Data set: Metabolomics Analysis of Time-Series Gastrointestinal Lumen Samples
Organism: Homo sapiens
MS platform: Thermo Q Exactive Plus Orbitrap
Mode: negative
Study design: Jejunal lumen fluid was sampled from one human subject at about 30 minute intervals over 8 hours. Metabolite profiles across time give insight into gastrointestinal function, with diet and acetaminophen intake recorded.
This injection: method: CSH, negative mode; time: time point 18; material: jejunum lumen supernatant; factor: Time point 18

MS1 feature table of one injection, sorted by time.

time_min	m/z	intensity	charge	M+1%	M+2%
10.20	356.2797	7.4e4	-	-	-
10.20	511.0154	6.5e4	-	-	-
10.20	141.0217	2.4e5	-	-	-
10.20	115.9191	2.2e5	-	-	-
10.20	240.9445	2.0e5	-	-	-
10.20	218.9625	1.5e5	-	-	-
10.21	819.6379	2.0e5	-	-	-
10.22	394.2874	1.7e5	-	-	-
10.22	470.2672	7.9e4	-	-	-
10.22	141.0449	2.5e5	-	-	-
10.22	448.9955	2.4e5	-	-	-
10.22	118.9680	1.9e5	-	-	-
10.22	508.9351	1.7e5	-	-	-
10.22	155.9454	1.7e5	-	-	-
10.22	430.9678	8.4e4	-	-	-
10.22	551.0313	7.3e4	-	-	-
10.22	174.9910	6.7e4	-	-	-
10.22	550.9728	6.5e4	-	-	-
10.23	276.9420	3.3e5	-	-	-
10.23	374.8935	7.6e4	-	-	-
10.23	705.5514	6.3e4	-	-	-
10.24	347.0101	1.4e5	-	-	-
10.24	188.9703	1.4e5	-	-	-
10.24	194.9384	1.3e5	-	-	-
10.24	277.0274	1.3e5	-	-	-
10.24	154.9947	1.2e5	-	-	-
10.25	141.0459	2.9e5	-	-	-
10.25	577.4130	1.6e5	-	-	-
10.25	215.0807	9.5e4	-	-	-
10.25	143.0196	3.8e5	-	-	-
10.25	522.9510	7.9e4	-	-	-
10.26	387.0615	1.9e5	-	-	-
10.27	383.1736	1.3e5	-	-	-
10.28	234.9811	7.8e4	-	-	-
10.28	138.0181	7.1e4	-	-	-
10.28	213.1350	1.6e5	-	-	-
10.28	274.9710	7.2e4	-	-	-
10.28	359.0303	6.9e4	-	-	-
10.29	192.9572	1.9e5	-	-	-
10.29	370.8674	1.3e5	-	-	-
10.29	235.9785	7.0e4	-	-	-
10.30	310.9011	1.8e5	-	-	-
10.30	394.2865	1.6e5	-	-	-
10.30	370.2433	1.5e5	-	-	-
10.30	891.6780	1.3e5	-	-	-
10.30	341.1265	7.3e4	-	-	-
10.30	434.9801	7.3e4	-	-	-
10.30	219.0060	6.4e4	-	-	-
10.30	274.1804	6.4e4	-	-	-
10.31	507.3738	2.3e5	-	-	-
10.31	445.2202	2.0e5	-	-	-
10.31	705.5508	1.8e5	-	-	-
10.31	213.1324	1.4e5	-	-	-
10.31	482.3317	1.3e5	-	-	-
10.31	551.0308	1.3e5	-	-	-
10.31	282.2511	1.3e5	-	-	-
10.31	215.0813	1.3e5	-	-	-
10.31	445.3527	6.8e4	-	-	-
10.31	127.0361	6.5e4	-	-	-
10.32	300.9112	7.7e4	-	-	-
10.33	141.0103	1.9e5	-	-	-
10.33	245.0670	6.6e4	-	-	-
10.33	272.0951	8.0e4	-	-	-
10.34	212.1076	1.5e5	-	-	-
10.34	146.0232	8.0e4	-	-	-
10.34	511.0153	6.7e4	-	-	-
10.36	336.9088	1.8e5	-	-	-
10.36	297.1522	1.5e5	-	-	-
10.36	262.9263	1.2e5	-	-	-
10.36	398.9855	2.1e5	-	-	-
10.36	465.3234	1.5e5	-	-	-
10.36	316.9767	8.0e4	-	-	-
10.36	430.9679	6.9e4	-	-	-
10.37	196.0237	1.5e5	-	-	-
10.37	486.8992	1.3e5	-	-	-
10.37	337.2352	7.5e4	-	-	-
10.37	374.8934	6.8e4	-	-	-
10.37	356.2798	6.7e4	-	-	-
10.37	391.1450	6.4e4	-	-	-
10.38	141.0079	2.7e5	-	-	-
10.38	480.9876	1.1e5	-	-	-
10.39	139.0055	4.7e5	-	-	-
10.39	362.9808	1.7e5	-	-	-
10.39	551.0306	1.3e5	-	-	-
10.39	141.0089	2.3e5	-	-	-
10.39	365.2661	1.3e5	-	-	-
10.39	434.9796	1.2e5	-	-	-
10.39	468.9687	1.0e5	-	-	-
10.39	246.9802	7.7e4	-	-	-
10.39	220.0190	6.2e4	-	-	-
10.40	141.0213	2.5e5	-	-	-
10.40	414.8861	6.8e4	-	-	-
10.41	148.1116	1.6e5	-	-	-
10.41	302.0875	6.8e4	-	-	-
10.41	274.1804	6.3e4	-	-	-
10.41	140.9851	3.1e5	-	-	-
10.41	277.0273	7.5e4	-	-	-
10.42	394.2865	1.7e5	-	-	-
10.42	316.9835	1.5e5	-	-	-
10.42	511.0155	7.1e4	-	-	-
